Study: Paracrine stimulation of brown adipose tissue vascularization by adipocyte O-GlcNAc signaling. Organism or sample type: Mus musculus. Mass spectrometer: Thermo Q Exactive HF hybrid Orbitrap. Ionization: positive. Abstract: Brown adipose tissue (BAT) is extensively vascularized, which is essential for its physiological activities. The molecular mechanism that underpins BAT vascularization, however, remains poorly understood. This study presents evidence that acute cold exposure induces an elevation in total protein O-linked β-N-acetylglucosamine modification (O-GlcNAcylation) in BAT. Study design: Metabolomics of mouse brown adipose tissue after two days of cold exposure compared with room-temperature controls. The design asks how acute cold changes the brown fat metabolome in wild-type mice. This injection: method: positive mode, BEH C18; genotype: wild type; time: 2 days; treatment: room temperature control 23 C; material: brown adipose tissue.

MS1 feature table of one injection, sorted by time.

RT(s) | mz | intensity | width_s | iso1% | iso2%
546 | 298.6251 | 8.0e5 | 2 | 33 | -
546 | 345.2399 | 5.9e5 | 3 | - | -
546 | 298.1269 | 5.1e5 | 3 | - | -
546 | 299.6254 | 4.1e5 | 3 | - | -
546 | 353.2661 | 3.8e5 | 4 | - | -
546 | 228.2324 | 1.1e6 | 3 | - | -
546 | 269.2476 | 3.3e5 | 3 | - | -
547 | 452.2775 | 4.1e6 | 3 | 22 | -
547 | 269.6158 | 3.3e6 | 3 | 30 | -
547 | 278.6392 | 1.7e6 | 4 | 27 | -
547 | 426.2617 | 1.6e6 | 3 | 20 | -
547 | 522.2600 | 1.5e6 | 3 | 26 | -
547 | 277.6018 | 1.2e6 | 3 | 25 | -
547 | 277.1034 | 8.6e5 | 3 | - | -
547 | 245.6158 | 8.1e5 | 3 | 29 | -
547 | 286.6252 | 6.8e5 | 4 | 33 | -
547 | 278.6020 | 5.5e5 | 2 | - | -
547 | 286.1268 | 4.0e5 | 3 | - | -
547 | 287.6254 | 3.7e5 | 4 | - | -
547 | 474.2597 | 3.5e5 | 3 | - | -
547 | 311.2581 | 3.0e5 | 4 | - | -
547 | 540.3071 | 1.4e6 | 4 | 29 | -
547 | 261.6270 | 8.0e5 | 3 | 26 | -
547 | 313.2737 | 7.4e5 | 5 | 26 | -
547 | 270.6504 | 3.3e5 | 4 | 43 | -
548 | 476.2776 | 2.9e6 | 3 | 25 | -
548 | 299.2580 | 1.2e6 | 5 | 20 | -
548 | 257.6158 | 6.0e5 | 3 | 26 | -
548 | 316.2846 | 5.0e5 | 3 | - | -
548 | 99.9353 | 4.1e5 | 70 | - | -
548 | 140.0684 | 3.7e5 | 35 | - | -
548 | 303.2319 | 3.7e5 | 3 | - | -
548 | 314.2690 | 3.4e5 | 3 | - | -
548 | 175.9877 | 3.4e5 | 115 | - | -
548 | 524.2781 | 3.3e5 | 2 | - | -
548 | 157.0837 | 3.0e5 | 46 | - | -
548 | 150.1127 | 3.9e6 | 66 | - | -
548 | 119.0191 | 9.1e5 | 236 | - | -
548 | 185.1151 | 6.3e5 | 82 | - | -
548 | 169.1201 | 3.2e5 | 42 | - | -
549 | 106.0864 | 1.2e6 | 82 | - | -
549 | 239.2008 | 5.1e5 | 3 | - | -
549 | 173.0787 | 3.8e5 | 84 | - | -
550 | 253.2356 | 2.2e6 | 6 | 8 | -
550 | 172.0946 | 1.1e6 | 39 | - | -
550 | 205.1954 | 3.0e5 | 3 | - | -
550 | 266.6390 | 2.5e6 | 2 | - | -
550 | 235.2058 | 1.1e6 | 6 | 16 | -
550 | 253.2164 | 3.8e5 | 5 | - | -
550 | 200.1648 | 3.4e5 | 3 | - | -
551 | 293.2087 | 1.3e6 | 5 | 16 | -
551 | 271.1581 | 1.1e6 | 3 | - | -
551 | 257.1425 | 8.1e5 | 3 | - | -
551 | 239.1320 | 8.1e5 | 2 | - | -
551 | 296.1307 | 5.4e5 | 3 | - | -
551 | 262.2142 | 4.7e5 | 4 | - | -
551 | 287.1303 | 4.2e5 | 4 | - | -
551 | 323.2554 | 4.2e5 | 5 | - | -
551 | 287.2067 | 4.0e5 | 2 | - | -
551 | 285.1374 | 3.8e5 | 3 | - | -
551 | 286.1336 | 3.2e5 | 2 | - | -
551 | 330.1572 | 3.1e5 | 3 | - | -
551 | 274.6253 | 4.5e6 | 3 | 28 | -
551 | 275.6255 | 2.4e6 | 3 | 21 | -
551 | 274.1269 | 2.3e6 | 3 | - | -
551 | 104.1071 | 1.7e6 | 3 | - | -
551 | 258.6504 | 1.4e6 | 3 | 37 | -
551 | 513.2984 | 1.3e6 | 2 | - | -
551 | 255.2320 | 1.0e6 | 3 | - | -
551 | 276.6233 | 9.0e5 | 3 | 26 | -
551 | 267.6558 | 6.5e5 | 2 | 32 | -
551 | 123.5793 | 4.7e5 | 3 | - | -
551 | 285.2061 | 4.3e5 | 2 | - | -
551 | 328.1569 | 3.7e5 | 2 | - | -
551 | 273.6278 | 3.3e5 | 3 | - | -
551 | 123.5808 | 3.2e5 | 3 | - | -
551 | 304.6653 | 2.9e5 | 3 | - | -
552 | 275.6445 | 1.0e6 | 2 | 22 | -
552 | 532.2813 | 4.5e5 | 3 | - | -
552 | 590.3224 | 1.4e6 | 3 | - | -
552 | 253.1035 | 1.1e6 | 3 | - | -
552 | 293.2475 | 8.4e5 | 3 | 23 | -
552 | 311.6329 | 7.5e5 | 2 | - | -
552 | 254.6020 | 4.8e5 | 2 | - | -
552 | 295.6582 | 4.2e5 | 3 | - | -
552 | 200.2012 | 3.3e5 | 2 | - | -
553 | 245.6158 | 3.9e6 | 3 | 24 | -
553 | 474.2596 | 2.3e6 | 3 | 24 | -
553 | 303.6470 | 1.9e6 | 3 | 35 | -
553 | 253.6020 | 1.8e6 | 3 | - | -
553 | 271.2268 | 1.0e6 | 6 | 17 | -
553 | 237.6270 | 6.6e5 | 2 | - | -
553 | 254.6211 | 3.6e5 | 2 | - | -
553 | 211.2059 | 3.1e5 | 5 | - | -
554 | 291.6469 | 2.2e6 | 2 | 32 | -
554 | 566.3221 | 1.5e6 | 2 | 31 | -
554 | 299.6329 | 7.3e5 | 2 | - | -
554 | 391.3419 | 5.6e5 | 4 | 28 | -
554 | 300.6331 | 4.6e5 | 2 | - | -
554 | 299.1345 | 4.1e5 | 3 | - | -
